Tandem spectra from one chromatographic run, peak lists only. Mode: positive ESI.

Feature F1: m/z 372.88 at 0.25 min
111.77 (7), 147.90 (11), 148.98 (12), 355.77 (100), 356.70 (53)

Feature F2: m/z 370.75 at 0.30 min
129.03 (7), 284.77 (14), 354.90 (100)

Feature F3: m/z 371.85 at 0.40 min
128.75 (7), 241.74 (19), 284.76 (5), 311.09 (5), 354.82 (100), 355.80 (37)

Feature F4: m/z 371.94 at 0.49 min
128.71 (6), 146.61 (29), 258.69 (35), 280.65 (12), 284.76 (15), 285.77 (27), 354.71 (100), 355.71 (91)

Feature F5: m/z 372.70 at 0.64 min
128.81 (10), 241.72 (4), 258.79 (8), 284.35 (5), 302.78 (23), 354.96 (22), 355.85 (100), 356.79 (95)

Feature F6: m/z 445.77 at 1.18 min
341.53 (14), 358.23 (30), 428.81 (100)

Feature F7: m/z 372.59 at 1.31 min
128.28 (7), 259.68 (8), 285.74 (5), 286.44 (12), 355.25 (9), 355.87 (74), 356.87 (100)

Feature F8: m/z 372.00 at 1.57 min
110.93 (8), 128.60 (5), 240.70 (14), 258.87 (15), 284.75 (5), 354.84 (100), 355.82 (98)

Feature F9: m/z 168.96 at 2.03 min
86.75 (5), 104.84 (6), 129.06 (6), 133.08 (18), 139.85 (11), 150.02 (23), 150.73 (100)

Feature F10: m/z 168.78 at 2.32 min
91.76 (10), 95.09 (7), 104.75 (21), 108.82 (9), 123.64 (5), 130.47 (21), 136.72 (18), 139.63 (9), 149.90 (63), 150.84 (100), 151.55 (5), 154.61 (12)

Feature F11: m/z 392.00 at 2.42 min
149.01 (100), 149.94 (6), 166.18 (4), 166.80 (55), 260.44 (14), 278.71 (52)

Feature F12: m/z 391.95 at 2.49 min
148.99 (100), 166.82 (40), 258.86 (5), 278.68 (53), 279.75 (7)

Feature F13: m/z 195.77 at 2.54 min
110.11 (4), 162.18 (7), 163.15 (24), 163.80 (100), 179.62 (4), 180.69 (20), 181.52 (27)

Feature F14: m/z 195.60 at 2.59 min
120.97 (11), 148.78 (11), 162.74 (41), 163.65 (100), 166.51 (5), 178.70 (7), 180.68 (19), 181.69 (23)

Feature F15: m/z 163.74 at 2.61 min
80.78 (11), 89.87 (4), 100.65 (25), 102.63 (12), 105.62 (6), 106.77 (57), 118.67 (22), 119.73 (13), 130.74 (29), 131.73 (24), 133.61 (39), 146.02 (11), 148.45 (18), 149.56 (100), 156.91 (19)

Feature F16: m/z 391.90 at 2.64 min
112.86 (4), 148.99 (100), 149.97 (12), 166.73 (51), 167.64 (5), 260.45 (19), 278.67 (55), 279.80 (8), 320.45 (7)

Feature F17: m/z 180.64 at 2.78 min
104.90 (30), 106.85 (33), 122.85 (100), 134.85 (4), 146.88 (5), 149.35 (44), 154.11 (7), 161.78 (14), 162.84 (68), 163.74 (7), 165.68 (58)

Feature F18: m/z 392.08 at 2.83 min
149.00 (100), 150.13 (8), 163.22 (5), 166.75 (34), 167.91 (7), 260.63 (11), 278.72 (42), 279.88 (11)

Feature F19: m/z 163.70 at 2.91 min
54.42 (21), 88.82 (7), 100.74 (11), 104.81 (28), 106.72 (47), 107.87 (6), 115.50 (39), 116.86 (19), 118.71 (11), 119.76 (14), 121.84 (4), 130.47 (36), 131.70 (91), 133.83 (57), 134.84 (65), 144.93 (8), 146.55 (12), 147.95 (30), 149.19 (19), 149.82 (100)

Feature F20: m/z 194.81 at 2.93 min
94.74 (5), 105.59 (6), 132.81 (9), 146.90 (4), 161.69 (46), 162.81 (29), 178.98 (29), 179.71 (100), 180.53 (12), 194.83 (11)

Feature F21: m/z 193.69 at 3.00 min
99.99 (14), 130.84 (5), 160.66 (6), 161.68 (84), 162.53 (12), 174.61 (10), 176.77 (5), 178.78 (62), 179.52 (100)

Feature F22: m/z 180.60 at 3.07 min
80.79 (5), 83.08 (17), 106.09 (7), 106.80 (15), 120.64 (10), 123.19 (7), 135.84 (9), 147.97 (42), 148.87 (72), 150.80 (8), 161.70 (36), 162.86 (100), 165.50 (12)

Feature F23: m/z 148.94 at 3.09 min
113.16 (7), 116.64 (100), 120.39 (6), 129.74 (20), 134.00 (5), 134.73 (28)

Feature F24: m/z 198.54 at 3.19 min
82.72 (31), 91.60 (34), 100.65 (32), 158.39 (19), 162.77 (13), 165.65 (100), 166.66 (84), 169.19 (76), 179.49 (47), 180.91 (83), 181.85 (90), 183.06 (74), 184.55 (50)

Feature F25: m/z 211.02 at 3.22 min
104.88 (70), 136.64 (7), 148.82 (51), 164.79 (17), 170.83 (14), 177.36 (28), 178.70 (50), 181.61 (5), 192.88 (100), 194.33 (15), 196.55 (29), 210.79 (21)

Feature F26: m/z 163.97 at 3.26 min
58.02 (16), 91.01 (5), 106.44 (38), 107.04 (5), 117.53 (7), 118.61 (13), 131.73 (51), 133.76 (70), 144.97 (11), 146.62 (8), 149.61 (100)

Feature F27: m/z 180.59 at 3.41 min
104.88 (29), 105.67 (10), 120.16 (21), 122.95 (51), 139.82 (5), 147.65 (5), 148.80 (17), 162.86 (100), 165.70 (18), 166.42 (6), 180.45 (8)

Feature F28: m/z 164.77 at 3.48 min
87.71 (11), 89.74 (6), 93.24 (11), 104.98 (23), 118.82 (7), 119.56 (25), 131.65 (84), 132.73 (68), 133.68 (59), 135.77 (8), 149.58 (100), 150.72 (56)

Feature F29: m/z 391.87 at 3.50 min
148.97 (100), 150.12 (5), 166.76 (64), 258.75 (5), 260.01 (15), 260.66 (11), 278.72 (58), 279.78 (4)

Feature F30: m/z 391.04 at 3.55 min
112.47 (5), 148.96 (100), 166.74 (30), 260.52 (14), 278.73 (75)

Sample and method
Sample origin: Pseudomonas aeruginosa
Mass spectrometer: LCQ Advantage
Treatment: taurolithocholic acid (TLCA)
Strain: PA14
Study: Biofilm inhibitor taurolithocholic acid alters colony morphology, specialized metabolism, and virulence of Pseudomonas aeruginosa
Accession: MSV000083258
